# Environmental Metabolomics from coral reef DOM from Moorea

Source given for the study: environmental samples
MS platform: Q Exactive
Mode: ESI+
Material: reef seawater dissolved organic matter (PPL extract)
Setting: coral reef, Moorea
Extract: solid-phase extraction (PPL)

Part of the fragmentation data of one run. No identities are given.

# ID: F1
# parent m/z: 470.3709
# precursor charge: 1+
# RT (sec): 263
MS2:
(453.3445 100);(435.3339 50)
(322.2494 25);(209.1653 21)
(114.0916 15);(96.0809 6)
(226.1918 6);(228.1598 5)
(340.2603 4);(113.1075 3)

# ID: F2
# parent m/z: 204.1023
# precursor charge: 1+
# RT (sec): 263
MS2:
(130.0654 100);(204.1024 54)
(75.0444 19);(100.1123 3)
(187.0849 3);(173.0836 2)
(158.0600 2);(141.0911 2)

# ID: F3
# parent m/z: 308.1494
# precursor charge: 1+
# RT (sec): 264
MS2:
(308.1493 100);(290.1389 93)
(276.1235 30);(230.1180 26)
(262.1444 10);(81.0702 9)
(95.0857 8);(276.0877 6)
(258.1103 5);(155.1433 4)

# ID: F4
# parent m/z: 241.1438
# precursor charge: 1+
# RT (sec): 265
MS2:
(223.1334 100);(101.0236 76)
(241.1440 39);(123.1171 34)
(181.0880 25);(165.0914 23)
(163.0758 22);(121.0650 21)
(107.0858 20);(149.0601 17)

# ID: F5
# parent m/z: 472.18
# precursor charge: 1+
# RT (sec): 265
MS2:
(437.1440 100);(419.1269 75)
(391.1383 69);(359.1133 67)
(409.1520 56);(377.1232 47)
(130.0863 47);(455.1588 47)
(423.1294 45);(405.1156 45)

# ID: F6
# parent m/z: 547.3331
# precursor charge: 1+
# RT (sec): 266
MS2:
(89.0599 100);(133.0862 58)
(87.0443 13);(177.1125 12)
(131.0705 3);(447.3484 2)

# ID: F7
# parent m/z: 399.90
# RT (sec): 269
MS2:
(339.8837 100);(340.8676 30)
(212.9787 25);(260.9648 12)
(382.8783 9);(399.9048 8)
(255.9732 7);(350.8517 5)
(322.8570 4);(185.9677 4)

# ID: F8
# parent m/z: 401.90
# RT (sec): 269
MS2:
(341.8816 100);(342.8656 30)
(214.9767 24);(260.9649 11)
(384.8762 8);(401.9028 8)
(257.9712 6);(324.8547 5)
(352.8502 4);(187.9658 4)

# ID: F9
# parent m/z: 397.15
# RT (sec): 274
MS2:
(397.1529 100);(365.1318 60)
(379.1405 54);(301.1077 45)
(333.1342 44);(273.1129 42)
(319.1212 41);(347.1181 37)
(361.1254 35);(213.0912 35)

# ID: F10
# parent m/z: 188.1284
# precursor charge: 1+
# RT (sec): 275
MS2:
(86.0967 100);(128.1073 81)
(156.1023 51);(170.1179 49)
(139.0756 49);(111.0807 37)
(83.0858 35);(146.1178 34)
(174.1128 25);(128.0709 13)

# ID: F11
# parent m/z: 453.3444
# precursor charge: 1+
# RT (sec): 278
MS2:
(453.3441 100);(435.3335 34)
(209.1651 34);(100.1121 34)
(210.1491 29);(226.1916 13)
(336.2283 11);(182.1541 10)
(326.2802 6);(139.0867 4)

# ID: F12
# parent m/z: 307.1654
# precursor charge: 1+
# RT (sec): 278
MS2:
(307.1652 100);(219.1137 64)
(275.1393 33);(202.1101 21)
(150.0915 19);(220.1209 15)
(290.1381 15);(262.1439 14)
(202.0866 12);(174.0916 11)
